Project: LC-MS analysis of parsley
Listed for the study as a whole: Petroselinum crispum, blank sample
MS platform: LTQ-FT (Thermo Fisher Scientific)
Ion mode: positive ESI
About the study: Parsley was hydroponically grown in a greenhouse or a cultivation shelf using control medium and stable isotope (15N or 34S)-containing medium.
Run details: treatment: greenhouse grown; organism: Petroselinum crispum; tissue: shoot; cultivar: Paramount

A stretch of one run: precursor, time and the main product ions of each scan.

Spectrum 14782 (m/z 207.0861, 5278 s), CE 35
WEAK, <10%	62.9607 / 69.0327 / 82.9946 / 98.9682 / 101.0240 / 102.9663 / 110.9374 / 116.9952 / 119.0262 / 122.9539 / 135.0643 / 161.0760 / 162.9577 / 163.9499 / 165.0555 / 165.9814 / 171.2118 / 191.0466
MEDIUM, 10-50%	88.9734 / 128.9433 / 132.9455 / 145.0363 / 146.8381 / 149.0389 / 175.0129 / 177.1164 / 179.0985 / 192.0617
STRONG, >50%	151.0858 / 176.0538 / 188.9814

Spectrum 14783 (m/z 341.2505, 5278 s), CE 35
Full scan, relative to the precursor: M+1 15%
WEAK, <10%	107.1185 / 109.0582 / 120.9496 / 123.1668 / 135.0311 / 137.1108 / 142.9757 / 146.9568 / 149.1145 / 151.1656 / 156.9485 / 159.0584 / 169.0997 / 173.0450 / 181.1287 / 182.8501 / 187.0518 / 195.0856 / 201.1747 / 205.2413 / 207.0571 / 208.9945 / 223.1822 / 243.1850 / 245.0818 / 247.1818 / 259.2022 / 267.1562 / 282.1788 / 283.0719 / 295.2783 / 299.3054 / 305.3106 / 309.2580 / 313.3170
STRONG, >50%	323.1917

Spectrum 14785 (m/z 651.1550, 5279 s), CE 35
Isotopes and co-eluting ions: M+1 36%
WEAK, <10%	433.1014 / 475.0734 / 501.0168 / 565.0622 / 632.3600 / 633.2981
STRONG, >50%	271.0956 / 519.1581

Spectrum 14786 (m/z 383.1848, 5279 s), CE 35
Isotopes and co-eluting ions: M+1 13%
WEAK, <10%	153.1648 / 154.8391 / 159.0349 / 161.1697 / 181.8946 / 187.1055 / 195.2043 / 204.9962 / 209.1451 / 217.1468 / 219.0234 / 222.9164 / 229.0474 / 233.2571 / 261.1985 / 265.1794 / 267.2020 / 271.1063 / 287.1552 / 295.3479 / 321.3240 / 324.6591 / 325.3691 / 334.1013 / 341.2512 / 341.9978 / 347.2157 / 348.8445 / 364.3130 / 366.1245 / 367.3289
MEDIUM, 10-50%	176.9933 / 323.1717 / 351.1573
STRONG, >50%	297.2186 / 365.2632

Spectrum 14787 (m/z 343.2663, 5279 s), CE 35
WEAK, <10%	109.0711 / 121.0674 / 123.0232 / 137.0745 / 163.0844 / 175.1472 / 181.9198 / 185.1501 / 189.0723 / 191.1976 / 195.1039 / 211.2317 / 221.0521 / 247.2214 / 251.1213 / 255.0259 / 259.1839 / 269.3246 / 273.2220 / 283.3321 / 287.0090 / 297.2099 / 300.7425 / 301.3651 / 307.3064 / 311.1751 / 326.2141 / 328.3611
STRONG, >50%	325.2188

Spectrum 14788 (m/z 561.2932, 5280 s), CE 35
WEAK, <10%	189.0713 / 283.2847 / 321.2086 / 323.1903 / 325.9195 / 389.1463 / 394.2661 / 401.2583 / 445.1272 / 463.4048 / 476.2248 / 477.3793 / 487.4036 / 517.4503 / 527.3491 / 532.3646 / 534.1762
MEDIUM, 10-50%	219.0696 / 381.3821 / 393.3969 / 418.8141 / 421.2780 / 473.3384 / 500.7803 / 501.5002 / 502.6812 / 503.6093 / 510.8974 / 515.1808 / 524.6164 / 529.1982 / 533.0992 / 542.4521 / 544.1478
STRONG, >50%	419.4419 / 543.3459

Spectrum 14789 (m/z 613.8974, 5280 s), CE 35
MEDIUM, 10-50%	199.1581 / 209.2312 / 248.1986 / 253.1506 / 307.3523 / 319.0583 / 326.7365 / 331.1786 / 343.0286 / 369.2768 / 376.9882 / 381.3932 / 393.3233 / 395.2494 / 411.1877 / 423.3218 / 441.2844 / 451.3820 / 467.5623 / 471.3765 / 479.1406 / 483.2989 / 524.0915 / 525.5373 / 540.4822 / 553.3823 / 554.2363 / 556.3526 / 564.1313 / 579.2076 / 581.3261 / 595.8196 / 596.5344
STRONG, >50%	443.1732 / 577.3522 / 594.9352

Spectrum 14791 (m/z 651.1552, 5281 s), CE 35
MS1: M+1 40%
WEAK, <10%	403.1598 / 433.1000 / 475.2434 / 501.2335 / 564.9998 / 632.2457 / 633.2518
STRONG, >50%	271.0666 / 519.1287

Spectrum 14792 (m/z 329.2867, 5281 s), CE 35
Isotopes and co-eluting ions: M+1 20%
WEAK, <10%	95.0193 / 96.9988 / 111.0353 / 123.1188 / 145.1466 / 147.0929 / 157.1246 / 167.0352 / 171.0052 / 174.9599 / 176.9007 / 181.0720 / 187.0941 / 196.9117 / 200.9830 / 215.0182 / 227.1412 / 239.0046 / 247.0004 / 255.1523 / 257.1105 / 265.1654 / 267.2276 / 269.1619 / 270.2484 / 271.3180 / 282.7167 / 287.8932 / 293.2982 / 297.2717 / 299.3273 / 300.9807 / 312.1571
MEDIUM, 10-50%	250.9912 / 252.9787
STRONG, >50%	311.1677

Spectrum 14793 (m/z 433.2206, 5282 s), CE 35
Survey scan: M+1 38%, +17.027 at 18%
WEAK, <10%	253.0700 / 265.2135 / 277.2106 / 300.9871 / 333.0370 / 341.3370 / 356.3962 / 369.2265 / 397.3286
MEDIUM, 10-50%	188.8632 / 190.9700 / 195.0241 / 229.2316 / 269.2808 / 285.1342 / 303.1826 / 323.2467 / 327.3351 / 337.2475 / 345.2937 / 347.0950 / 358.8943 / 373.1182 / 375.1605 / 383.2616 / 387.1580 / 388.1470 / 392.3717 / 400.9204 / 402.1701 / 405.1411 / 416.3344 / 424.0370
STRONG, >50%	271.1080 / 355.1792 / 415.2523

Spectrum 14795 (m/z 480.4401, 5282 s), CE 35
WEAK, <10%	152.1578 / 220.2356 / 238.8772 / 263.3010 / 266.7014 / 277.1162 / 278.2878 / 288.3450 / 307.8523 / 309.1948 / 311.3561 / 314.2923 / 340.0718 / 345.7694 / 349.1862 / 350.1487 / 351.0938 / 387.4694 / 394.3331 / 402.1454 / 407.3384 / 418.4055 / 422.4327 / 423.2958 / 426.9626 / 431.6715 / 433.9582 / 436.4001 / 444.5154 / 448.3293 / 471.4310
MEDIUM, 10-50%	366.1931 / 437.2639 / 463.3074
STRONG, >50%	339.3123 / 462.2624

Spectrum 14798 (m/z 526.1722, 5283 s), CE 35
WEAK, <10%	292.1966 / 294.9521 / 353.3148 / 436.8766 / 465.4131 / 482.3112 / 489.6819 / 516.9272
MEDIUM, 10-50%	169.1263 / 184.0670 / 223.2084 / 241.2777 / 249.2349 / 253.1144 / 283.0853 / 311.8745 / 349.2686 / 375.4540 / 389.2261 / 393.0457 / 403.3279 / 410.3727 / 411.3009 / 413.3829 / 424.0013 / 450.2015 / 451.2106 / 451.9489 / 466.2365 / 467.2665 / 468.1037 / 480.3846 / 509.3381 / 522.9564
STRONG, >50%	507.3395 / 508.3340

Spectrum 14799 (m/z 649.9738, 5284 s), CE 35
MEDIUM, 10-50%	192.1284 / 215.0222 / 300.0537 / 320.0113 / 346.3392 / 348.0234 / 360.8439 / 363.9537 / 387.1973 / 425.3882 / 435.3082 / 463.3188 / 465.3323 / 475.3224 / 477.1896 / 480.3500 / 481.2914 / 496.2665 / 507.3908 / 525.2460 / 545.3268 / 549.7059 / 557.3678 / 573.5444 / 575.4733 / 579.5543 / 590.4535 / 593.4249 / 613.5101 / 628.2900
STRONG, >50%	271.2366 / 508.4103 / 589.3458 / 603.2989 / 631.6394 / 632.4129

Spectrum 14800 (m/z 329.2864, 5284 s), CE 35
WEAK, <10%	103.0549 / 110.9901 / 123.0891 / 129.0609 / 131.0623 / 138.9920 / 157.1394 / 173.0901 / 174.9395 / 177.0860 / 181.1839 / 183.0479 / 186.9848 / 189.0564 / 195.2256 / 213.0018 / 214.0930 / 215.0688 / 227.0246 / 228.9787 / 240.9997 / 245.1631 / 249.1502 / 270.0839 / 279.1510 / 283.1952 / 287.9383 / 293.1761 / 297.2510 / 300.8282 / 314.0234 / 315.0781
MEDIUM, 10-50%	251.1002 / 252.9434 / 255.2034
STRONG, >50%	311.1493

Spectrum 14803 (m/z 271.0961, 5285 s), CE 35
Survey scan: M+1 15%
STRONG, >50%	202.9678

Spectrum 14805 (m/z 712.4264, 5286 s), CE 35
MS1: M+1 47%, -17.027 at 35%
WEAK, <10%	209.0827 / 232.8843 / 237.1048 / 251.1748 / 295.0323 / 307.2236 / 309.3608 / 325.3300 / 337.0809 / 350.7928 / 423.2889 / 451.2461 / 484.2053 / 489.2063 / 490.3754 / 521.2645 / 524.0193 / 538.4999 / 565.0401 / 570.4728 / 578.6349 / 581.4313 / 582.2026 / 586.7962 / 598.5093 / 621.9304 / 624.3653 / 647.7720 / 677.3809 / 693.0276
MEDIUM, 10-50%	283.2293 / 532.9265 / 599.9985 / 600.8602 / 694.3535
STRONG, >50%	515.3265

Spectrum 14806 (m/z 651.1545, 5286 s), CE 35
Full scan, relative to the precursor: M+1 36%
WEAK, <10%	201.0498 / 300.9734 / 351.2932 / 394.0730 / 402.7402 / 404.2018 / 421.1279 / 433.2319 / 437.3434 / 439.4236 / 441.4226 / 462.2620 / 476.1259 / 479.1516 / 484.2724 / 503.7116 / 524.4863 / 529.3945 / 535.3173 / 548.5434 / 562.1567 / 566.1225 / 585.2133 / 591.2939 / 592.5023 / 593.4257 / 594.4141 / 598.6393 / 607.8729 / 633.6076 / 634.6966
MEDIUM, 10-50%	434.0275 / 519.2303
STRONG, >50%	271.1011 / 272.1021 / 520.1619

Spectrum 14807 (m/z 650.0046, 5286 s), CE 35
MEDIUM, 10-50%	221.1972 / 271.1127 / 282.7798 / 302.8340 / 307.1177 / 320.3701 / 352.3682 / 376.3960 / 393.2457 / 403.1679 / 411.6602 / 421.2546 / 447.4072 / 463.2033 / 477.1802 / 492.6556 / 507.9893 / 515.1265 / 517.4156 / 519.1980 / 545.2068 / 547.5771 / 557.3290 / 575.4108 / 576.2688 / 590.1869 / 591.3203 / 592.5484 / 603.6073 / 613.0045 / 616.9365 / 617.5868 / 622.0495
STRONG, >50%	589.4617 / 593.3004 / 631.2233

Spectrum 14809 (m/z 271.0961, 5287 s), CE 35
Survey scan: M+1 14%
WEAK, <10%	271.0973
STRONG, >50%	203.0172

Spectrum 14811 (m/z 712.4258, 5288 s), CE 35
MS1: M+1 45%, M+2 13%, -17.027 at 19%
WEAK, <10%	251.1065 / 270.2434 / 307.3480 / 322.1104 / 337.0128 / 349.3438 / 392.2748 / 402.3510 / 441.0448 / 475.3089 / 481.4864 / 482.3803 / 489.6962 / 496.2989 / 528.4477 / 531.0591 / 533.3871 / 564.9124 / 568.3510 / 569.6907 / 570.3860 / 578.4112 / 600.5277 / 624.7097 / 636.4809 / 638.4580 / 644.7769 / 651.2230 / 653.2422 / 677.6235 / 693.9905
MEDIUM, 10-50%	283.1611 / 532.6121 / 599.5544 / 694.6938
STRONG, >50%	515.4355

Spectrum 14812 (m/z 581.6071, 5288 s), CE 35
WEAK, <10%	180.9762 / 268.2096 / 269.2473 / 398.0881 / 399.2379 / 401.3859 / 417.2574 / 421.7139 / 464.2714 / 469.4827 / 481.4250 / 495.2949 / 527.9302 / 546.0924
MEDIUM, 10-50%	222.9930 / 238.9614 / 265.1016 / 267.1567 / 270.2331 / 313.2995 / 335.2324 / 341.2839 / 342.2419 / 410.0291 / 411.2280 / 423.2336 / 440.2957 / 483.2366 / 493.2675 / 507.3549 / 521.5890 / 545.1645 / 564.5528
STRONG, >50%	287.2623 / 288.2864 / 563.3126

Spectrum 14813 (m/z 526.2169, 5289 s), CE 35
MEDIUM, 10-50%	225.8611 / 254.2617 / 275.3042 / 294.0983 / 323.2531 / 352.3080 / 354.2900 / 356.3386 / 358.3990 / 360.4266 / 366.4189 / 379.2361 / 380.1413 / 384.1970 / 394.4429 / 425.4666 / 437.3658 / 438.2402 / 449.4749 / 452.2357 / 454.2725 / 458.2870 / 462.4357 / 463.5050 / 465.4164 / 476.2887 / 490.0953 / 490.9631 / 495.0621 / 496.3334 / 509.2613
STRONG, >50%	186.0457 / 396.3955 / 466.3672 / 507.4531 / 508.3428

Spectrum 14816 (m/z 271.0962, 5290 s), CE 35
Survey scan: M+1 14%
WEAK, <10%	153.0356 / 216.1915 / 244.0490 / 253.2401 / 254.2068 / 255.0645
MEDIUM, 10-50%	203.0122
STRONG, >50%	203.9766

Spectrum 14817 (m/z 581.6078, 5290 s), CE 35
WEAK, <10%	377.3325
MEDIUM, 10-50%	179.0422 / 220.9858 / 279.0344 / 288.0822 / 309.3588 / 310.1438 / 325.1237 / 330.9192 / 335.2196 / 339.1009 / 341.1868 / 353.2780 / 354.9831 / 393.3219 / 405.1019 / 409.3198 / 411.3124 / 418.1887 / 421.2683 / 447.5417 / 451.3370 / 461.3138 / 477.3603 / 481.5013 / 483.4000 / 507.1744 / 520.0442 / 521.1000 / 535.3278 / 535.9798 / 564.3704
STRONG, >50%	287.2657 / 342.2539 / 410.2499 / 563.1699

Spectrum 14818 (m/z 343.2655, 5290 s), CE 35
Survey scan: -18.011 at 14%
WEAK, <10%	108.9580 / 111.1193 / 120.9740 / 135.1588 / 137.1185 / 150.9814 / 163.0447 / 175.1748 / 183.0089 / 213.1219 / 215.1960 / 239.1253 / 243.3069 / 245.1287 / 247.2594 / 249.0306 / 255.0561 / 269.1443 / 283.0463 / 297.2198 / 299.2101 / 301.2883 / 307.1887 / 325.9538
STRONG, >50%	325.2431

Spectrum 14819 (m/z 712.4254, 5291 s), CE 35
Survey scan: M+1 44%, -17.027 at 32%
WEAK, <10%	308.2631 / 333.3946 / 371.4120 / 373.4421 / 451.1240 / 463.4035 / 472.9973 / 493.4149 / 509.4087 / 539.6224 / 540.8663 / 549.3616 / 597.4912 / 605.0366 / 614.1683 / 616.6071 / 625.4316 / 653.4268 / 655.7029 / 667.3328 / 675.4784 / 685.7556 / 694.5460
MEDIUM, 10-50%	283.2846 / 307.2510 / 515.2332 / 533.5283 / 534.2393 / 551.3051 / 555.4400 / 583.2797 / 600.4505 / 601.4929 / 695.4841 / 698.0549
STRONG, >50%	516.3318

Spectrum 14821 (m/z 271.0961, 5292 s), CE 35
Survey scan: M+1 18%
WEAK, <10%	216.1030 / 224.0290 / 226.2313 / 229.2474 / 244.2700 / 254.1436 / 255.0310
MEDIUM, 10-50%	203.0212
STRONG, >50%	203.9521

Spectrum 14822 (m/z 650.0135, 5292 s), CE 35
WEAK, <10%	370.2480 / 381.2745 / 429.3478 / 445.3028 / 453.4888 / 460.1630 / 479.0533 / 490.3958 / 491.2214 / 505.2910 / 517.5964 / 527.9156 / 559.7040 / 583.8875 / 588.7305 / 591.0569
MEDIUM, 10-50%	247.1577 / 271.0677 / 287.0621 / 417.4744 / 421.2894 / 475.3528 / 487.3083 / 503.1777 / 547.5084 / 557.3662 / 561.9653 / 564.3118 / 575.3123 / 589.4943 / 593.4815 / 603.3960 / 605.4166 / 613.3730 / 632.3338
STRONG, >50%	631.4836

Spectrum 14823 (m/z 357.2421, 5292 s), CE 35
WEAK, <10%	135.1455 / 136.8483 / 149.0022 / 152.9828 / 189.1719 / 199.2098 / 201.0767 / 205.1159 / 209.2002 / 221.1753 / 224.1582 / 225.1028 / 226.9144 / 229.0508 / 245.1746 / 255.1066 / 269.1755 / 275.2597 / 287.2034 / 311.2720 / 313.0767 / 314.1342 / 325.1919 / 338.1625 / 348.3777
MEDIUM, 10-50%	151.0375 / 177.0572 / 190.9850 / 203.1077 / 257.3200 / 273.1345 / 283.2402 / 301.3475 / 321.2476
STRONG, >50%	259.0031 / 339.2935

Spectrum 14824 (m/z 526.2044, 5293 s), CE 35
WEAK, <10%	206.8490 / 295.1932 / 341.9194 / 357.1616 / 410.4633 / 425.5146
MEDIUM, 10-50%	223.1026 / 230.7413 / 303.1230 / 323.9208 / 326.2848 / 327.2370 / 336.8783 / 354.1188 / 355.0986 / 356.3484 / 368.2481 / 389.3518 / 395.1274 / 400.3659 / 403.6684 / 450.9193 / 459.2952 / 463.3707 / 465.3433 / 468.4224 / 471.7722 / 475.1369 / 484.6595 / 492.1975 / 494.5301 / 498.9298
STRONG, >50%	466.4508 / 507.3059 / 508.4126 / 509.3578

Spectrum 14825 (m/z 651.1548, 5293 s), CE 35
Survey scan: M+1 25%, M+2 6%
WEAK, <10%	225.2497 / 338.2071 / 345.3926 / 350.3427 / 355.1246 / 404.1139 / 405.4874 / 407.4232 / 408.2943 / 425.0768 / 433.0429 / 434.0605 / 439.6911 / 475.0049 / 475.8748 / 517.2401 / 520.7210 / 521.3549 / 529.9235 / 536.4136 / 545.1412 / 564.7300 / 565.3519 / 578.6695 / 591.3481 / 593.4902 / 594.1341 / 606.5764 / 633.5381 / 634.2672 / 634.9728
MEDIUM, 10-50%	519.1156 / 566.2020
STRONG, >50%	271.0925 / 272.1414 / 520.0668

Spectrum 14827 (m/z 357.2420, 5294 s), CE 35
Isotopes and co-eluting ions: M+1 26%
WEAK, <10%	121.0990 / 135.1387 / 149.1606 / 152.9631 / 173.0588 / 174.9443 / 177.0894 / 200.9642 / 205.0539 / 206.2194 / 207.1084 / 209.0516 / 216.9585 / 219.1479 / 220.9789 / 224.9919 / 229.0892 / 233.0850 / 245.3035 / 269.0708 / 275.0935 / 295.3245 / 301.2532 / 311.2218 / 315.0960 / 325.3719 / 340.3571 / 342.2234
MEDIUM, 10-50%	151.0576 / 191.1417 / 241.2948 / 257.2073 / 273.1644 / 283.1306
STRONG, >50%	259.0623 / 339.3225

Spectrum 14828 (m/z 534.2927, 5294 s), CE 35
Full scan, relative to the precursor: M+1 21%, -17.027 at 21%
WEAK, <10%	177.0332 / 183.9206 / 235.1156 / 248.9669 / 251.2161 / 269.7785 / 295.2277 / 335.0081 / 337.0191 / 352.2924 / 368.8366 / 385.1406 / 398.8590 / 408.9570 / 424.3447 / 427.4375 / 445.3065 / 456.3061 / 483.0869 / 488.8990 / 497.5240 / 498.9963
MEDIUM, 10-50%	165.0381 / 206.9883 / 208.8980 / 220.9742 / 252.7963 / 265.0665 / 281.0209 / 296.9872 / 308.9868 / 324.9213 / 425.0983 / 516.1837
STRONG, >50%	237.0829 / 426.8159

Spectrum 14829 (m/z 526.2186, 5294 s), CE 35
WEAK, <10%	238.7941 / 279.1761 / 291.3575 / 315.1010 / 322.1362 / 332.0555 / 358.1859 / 362.1503 / 378.2018 / 404.3924 / 419.4781 / 422.1407 / 423.3613 / 451.9616 / 473.1304
MEDIUM, 10-50%	227.1206 / 237.1333 / 283.1530 / 294.0692 / 323.3557 / 324.3605 / 337.3202 / 338.1064 / 348.3803 / 359.3149 / 379.9839 / 397.2776 / 406.8120 / 459.4039 / 464.1348 / 467.5144 / 483.9199 / 489.1291 / 490.9407 / 509.3498
STRONG, >50%	508.5797

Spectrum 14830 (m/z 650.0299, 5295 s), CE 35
WEAK, <10%	519.1531 / 632.7064
MEDIUM, 10-50%	250.9760 / 281.1015 / 291.2147 / 361.3980 / 363.1406 / 377.1730 / 378.0542 / 389.2705 / 397.3050 / 419.1911 / 461.8641 / 468.5253 / 475.5821 / 493.2103 / 501.4187 / 507.3050 / 536.1071 / 537.2629 / 538.1841 / 562.5551 / 575.1170 / 589.5997 / 590.3626 / 592.5528 / 593.5056 / 595.4321 / 596.0375 / 604.5618 / 606.4510 / 613.3127 / 614.3005 / 618.3344 / 632.0642
STRONG, >50%	631.2757

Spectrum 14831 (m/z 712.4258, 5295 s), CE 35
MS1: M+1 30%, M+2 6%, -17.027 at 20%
WEAK, <10%	209.2327 / 271.0790 / 311.2859 / 345.1218 / 353.1845 / 383.2809 / 407.2825 / 409.4974 / 419.5068 / 443.4890 / 445.4363 / 459.1410 / 491.7761 / 497.3737 / 509.3965 / 517.4603 / 525.4590 / 532.1414 / 534.5020 / 539.5016 / 545.3309 / 579.2607 / 583.1622 / 601.5851 / 639.8329 / 650.0956 / 671.9572 / 682.8516 / 689.5168
MEDIUM, 10-50%	283.1774 / 307.1832 / 515.3793 / 586.1762 / 695.0739 / 696.0513
STRONG, >50%	516.4504

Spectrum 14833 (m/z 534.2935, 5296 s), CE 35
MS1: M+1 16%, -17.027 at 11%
WEAK, <10%	163.1218 / 177.0854 / 180.1865 / 190.7996 / 207.1421 / 232.9709 / 249.0885 / 253.1192 / 296.8626 / 336.8002 / 340.8513 / 351.0173 / 366.2307 / 368.8134 / 383.0166 / 384.8007 / 408.8571 / 412.3890 / 424.0195 / 444.2340 / 475.2878 / 498.3588 / 498.9990 / 515.7169 / 516.6097 / 517.4301
MEDIUM, 10-50%	164.9170 / 208.8951 / 220.9488 / 237.1384 / 265.0278 / 280.9277 / 309.0561 / 324.9981 / 424.9477
STRONG, >50%	426.8549

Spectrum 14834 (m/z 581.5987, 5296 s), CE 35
MEDIUM, 10-50%	237.1673 / 281.0880 / 293.2087 / 310.9696 / 321.0169 / 335.0328 / 341.1372 / 342.3364 / 349.1530 / 353.2829 / 379.2029 / 381.4100 / 393.1420 / 395.3007 / 396.9160 / 405.6612 / 407.4550 / 411.2687 / 415.4083 / 419.4770 / 421.0888 / 437.3235 / 447.5404 / 449.1765 / 459.4037 / 489.1926 / 497.3405 / 507.2242 / 521.3443 / 535.4122 / 537.4441 / 538.3275 / 545.2816 / 564.2415
STRONG, >50%	287.2811 / 563.2193

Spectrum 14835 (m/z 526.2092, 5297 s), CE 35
WEAK, <10%	235.9939 / 252.9388 / 280.3050 / 281.0175 / 292.0471 / 311.2100 / 337.9189 / 344.0771 / 356.3102 / 358.3563 / 378.8761 / 395.9603 / 419.4227 / 453.3953 / 477.4498 / 488.1469 / 491.2362 / 494.5086 / 500.5771
MEDIUM, 10-50%	177.1740 / 365.4386 / 367.2260 / 374.2104 / 394.1276 / 404.3090 / 411.1512 / 438.1753 / 451.1572 / 466.3638 / 482.0696 / 488.7910 / 490.1448 / 493.5300 / 507.5267 / 509.1821
STRONG, >50%	508.4288

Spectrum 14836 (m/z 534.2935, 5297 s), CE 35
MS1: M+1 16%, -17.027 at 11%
WEAK, <10%	166.0286 / 177.0353 / 207.1023 / 209.0100 / 251.1341 / 324.7152 / 334.9432 / 369.3636 / 385.9330 / 409.4250 / 475.0469 / 483.0446 / 491.1143 / 505.5141 / 516.3826 / 518.0692
MEDIUM, 10-50%	165.0164 / 208.2430 / 209.9733 / 237.0290 / 238.1028 / 253.9684 / 266.0625 / 280.8368 / 281.7559 / 297.8874 / 310.0353 / 325.9354 / 424.9542 / 426.1096 / 477.2822 / 499.2999 / 499.9887 / 517.3889
STRONG, >50%	427.1121 / 428.0414
